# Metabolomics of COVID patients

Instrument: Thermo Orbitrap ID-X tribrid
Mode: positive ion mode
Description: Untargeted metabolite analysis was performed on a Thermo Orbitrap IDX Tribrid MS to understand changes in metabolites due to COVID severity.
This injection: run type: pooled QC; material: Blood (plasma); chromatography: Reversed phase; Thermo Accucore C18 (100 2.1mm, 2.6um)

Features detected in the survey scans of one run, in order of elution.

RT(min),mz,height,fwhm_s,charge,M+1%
5.59,259.0941,2.9e5,7,-,-
5.59,275.1466,1.9e5,5,-,-
5.59,349.0804,1.8e5,8,-,-
5.59,253.1645,1.7e5,3,-,-
5.60,243.1338,9.5e5,5,-,-
5.60,173.5358,1.9e5,6,-,-
5.60,175.0439,1.9e5,6,-,-
5.61,235.0856,7.7e5,15,-,-
5.61,311.1337,6.1e5,7,-,-
5.61,123.0441,4.7e5,6,-,-
5.61,349.0894,2.4e5,6,-,-
5.61,235.1035,2.3e5,9,-,-
5.61,120.0445,2.3e5,6,-,-
5.61,356.1914,1.6e5,6,-,-
5.62,101.0086,5.8e5,69,-,-
5.63,313.0853,7.4e5,6,1,17
5.63,316.1214,2.6e5,3,-,-
5.63,269.0592,1.7e5,7,-,-
5.64,293.1071,1.2e6,18,-,-
5.64,474.7631,1.2e6,8,2,50
5.64,332.0484,2.6e5,136,-,-
5.64,177.0914,2.0e5,7,-,-
5.65,475.0139,1.2e6,7,-,-
5.65,293.0901,1.5e6,8,-,-
5.65,73.0650,2.5e5,8,-,-
5.65,260.1854,1.7e5,4,-,-
5.66,191.1026,1.4e6,253,-,-
5.66,294.0958,8.8e5,54,-,-
5.66,245.1860,4.7e5,5,-,-
5.66,251.0485,4.5e5,6,-,-
5.66,580.0947,2.8e5,10,-,-
5.66,315.1340,2.3e5,4,-,-
5.66,154.0862,2.0e5,4,-,-
5.66,464.0834,1.9e5,5,-,-
5.67,194.0787,7.5e5,4,-,-
5.67,475.5148,2.8e5,7,-,-
5.68,132.0656,1.1e6,175,-,-
5.68,166.5277,2.3e5,9,-,-
5.68,210.0438,1.5e5,4,-,-
5.69,73.2750,3.7e5,160,-,-
5.69,84.9612,2.1e5,10,-,-
5.70,293.1077,1.2e6,15,-,-
5.70,100.0759,7.0e5,36,-,-
5.71,379.7048,4.2e5,7,-,-
5.71,203.0663,1.8e5,15,-,-
5.72,330.1912,9.7e5,5,-,-
5.72,294.0958,8.9e5,8,-,-
5.72,177.0914,2.0e5,8,-,-
5.73,302.1963,1.7e5,11,-,-
5.74,379.2031,8.5e5,10,-,-
5.74,235.0853,6.6e5,7,-,-
5.74,98.9844,5.0e5,135,-,-
5.75,166.0261,1.8e6,46,-,-
5.75,170.1176,7.6e5,7,-,-
5.75,169.0760,4.3e5,6,-,-
5.76,312.1356,7.9e5,5,1,18
5.76,190.0710,2.9e5,67,-,-
5.76,263.1391,9.2e5,5,1,14
5.76,176.0554,4.5e5,124,-,-
5.77,177.0901,2.1e5,4,-,-
5.78,175.5330,2.0e5,12,-,-
5.78,293.1271,1.5e5,4,-,-
5.78,348.2378,1.5e5,4,-,-
5.80,235.0978,9.7e5,27,-,-
5.81,159.0764,1.5e6,2,-,-
5.81,235.1030,4.0e5,4,-,-
5.81,148.0393,1.6e5,9,-,-
5.82,293.0884,1.3e6,14,-,-
5.83,247.0925,8.9e5,127,-,-
5.83,235.0856,7.5e5,8,-,-
5.83,275.1466,4.0e5,4,-,-
5.83,253.1646,2.8e5,4,-,-
5.84,233.1134,6.2e5,124,-,-
5.84,88.0395,4.1e5,42,-,-
5.85,219.1129,1.1e6,5,1,14
5.86,202.0863,8.7e5,5,1,17
5.86,293.0772,1.6e5,7,-,-
5.86,245.1361,1.6e5,11,-,-
5.87,289.1261,3.3e5,5,-,-
5.87,114.1279,6.9e5,6,-,-
5.87,293.1172,2.8e5,10,-,-
5.87,153.1274,2.3e5,5,-,-
5.87,224.0838,2.3e5,5,-,-
5.87,235.1055,2.1e5,12,-,-
5.88,159.0765,1.6e6,11,-,-
5.88,160.1332,1.1e6,5,-,-
5.89,120.0557,4.3e5,5,-,-
5.89,201.0870,3.5e5,37,-,-
5.89,74.0603,2.0e5,9,-,-
5.89,177.0913,1.7e5,14,-,-
5.89,99.0919,1.7e5,20,-,-
5.90,151.0212,3.0e5,5,-,-
5.91,130.0500,6.1e5,73,-,-
5.92,294.0959,1.0e6,95,-,-
5.92,235.0854,7.5e5,7,-,-
5.94,254.0595,2.3e5,6,-,-
5.94,177.0916,1.8e5,17,-,-
5.95,413.1417,6.3e5,4,1,23
5.95,365.1571,5.7e5,5,1,13
5.95,238.0995,4.2e5,8,-,-
5.96,183.0777,7.9e5,4,2,18
5.96,372.2592,2.7e5,5,-,-
5.96,430.0914,2.1e5,8,-,-
5.97,235.1036,3.0e5,9,-,-
5.97,269.9743,1.5e5,20,-,-
5.99,232.0276,5.6e5,20,-,-
5.99,293.1219,2.2e5,9,-,-
6.00,341.1806,1.7e6,5,1,17
6.00,386.2385,1.8e5,3,-,-
6.01,319.1654,6.1e5,5,1,20
6.01,379.1365,3.1e5,4,-,-
6.01,190.0675,2.5e5,6,-,-
6.02,152.0706,7.0e5,18,-,-
6.03,293.0896,1.2e6,15,-,-
6.03,107.0494,1.7e5,12,-,-
6.06,185.1285,1.7e5,4,-,-
6.06,387.7291,1.7e5,5,-,-
6.07,293.0890,1.5e6,19,-,-
6.08,177.0825,1.5e5,7,-,-
6.08,119.0816,6.7e5,102,-,-
6.08,196.0847,1.6e5,4,-,-
6.09,235.0854,7.0e5,14,-,-
6.09,86.0603,2.4e5,75,-,-
6.09,350.0211,2.3e5,24,-,-
6.09,265.7054,1.6e5,7,-,-
6.10,250.1803,1.9e6,5,1,14
6.10,338.1501,2.1e5,6,-,-
6.10,246.1852,1.6e5,5,-,-
6.10,286.1805,1.6e5,8,-,-
6.10,232.1699,1.5e5,5,-,-
6.12,166.0261,1.8e6,75,-,-
6.12,159.0765,1.4e6,19,-,-
6.13,312.0651,6.1e5,5,-,-
6.13,293.1162,2.0e5,3,-,-
6.14,377.1092,1.4e6,6,1,19
6.14,173.0921,7.7e5,202,-,-
6.14,266.1653,5.9e5,7,1,22
6.14,265.2037,4.7e5,6,-,-
6.15,293.1079,1.3e6,19,-,-
6.15,175.0313,1.2e6,121,-,-
6.15,215.1255,2.5e5,5,-,-
6.15,177.0913,1.8e5,10,-,-
6.16,272.1856,1.9e5,6,-,-
6.19,218.0854,2.0e5,41,-,-
6.19,355.1598,9.9e5,7,1,16
6.19,393.1156,3.3e5,6,-,-
6.20,197.0570,3.9e5,5,-,-
6.20,217.0384,3.5e5,10,-,-
6.20,400.2177,2.0e5,3,-,-
6.20,393.1069,1.5e5,7,-,-
6.21,73.2743,4.9e5,172,-,-
6.21,334.1399,2.7e5,5,-,-
6.21,262.1187,1.8e5,6,-,-
6.24,146.0601,8.8e5,5,1,13
6.24,166.5277,2.4e5,12,-,-
6.24,293.1251,1.6e5,8,-,-
6.25,156.1019,3.8e5,5,-,-
6.25,198.0736,1.8e5,5,-,-
6.25,564.2864,1.7e5,7,-,-
6.25,139.0755,1.5e5,5,-,-
6.25,371.2274,1.5e5,3,-,-
6.26,130.0863,6.9e5,5,-,-
6.26,569.2416,2.4e5,5,-,-
6.26,475.0095,1.8e5,7,-,-
6.26,475.2608,1.6e5,4,-,-
6.26,72.0446,1.5e5,27,-,-
6.27,86.0967,2.3e5,18,-,-
6.28,100.0759,6.3e5,19,-,-
6.30,235.0794,1.7e5,14,-,-
6.32,235.0870,5.0e5,4,-,-
6.32,276.1266,3.1e5,5,-,-
6.33,101.0086,6.8e5,47,-,-
6.34,293.0886,1.2e6,15,-,-
6.34,235.0857,7.6e5,15,-,-
6.34,201.0871,4.4e5,18,-,-
6.34,441.1823,1.6e5,5,-,-
6.35,88.0395,3.8e5,31,-,-
6.35,194.0812,2.4e5,5,-,-
6.36,143.0340,2.1e5,17,-,-
6.37,166.5278,2.3e5,4,-,-
6.38,254.0658,4.2e5,5,-,-
6.39,293.1077,1.1e6,6,-,-
6.39,156.0113,3.7e5,5,-,-
6.39,299.1172,1.9e5,5,-,-
6.39,146.0812,1.7e5,13,-,-
6.39,177.0911,1.6e5,11,-,-
6.40,159.0764,1.5e6,42,-,-
6.40,264.1959,1.3e6,5,1,18
6.40,276.0415,1.2e6,5,1,11
6.40,255.0565,5.3e5,5,-,-
6.40,255.0593,3.9e5,5,-,-
6.40,171.5251,2.2e5,3,-,-
6.40,108.0445,1.8e5,6,-,-
6.40,162.5198,1.6e5,3,-,-
6.40,131.0816,9.8e5,22,-,-
6.40,118.0500,3.2e5,24,-,-
6.40,271.1291,2.6e5,4,-,-
6.40,338.0120,2.6e5,4,-,-
6.40,218.0854,1.8e5,15,-,-
6.41,119.0857,3.5e5,58,-,-
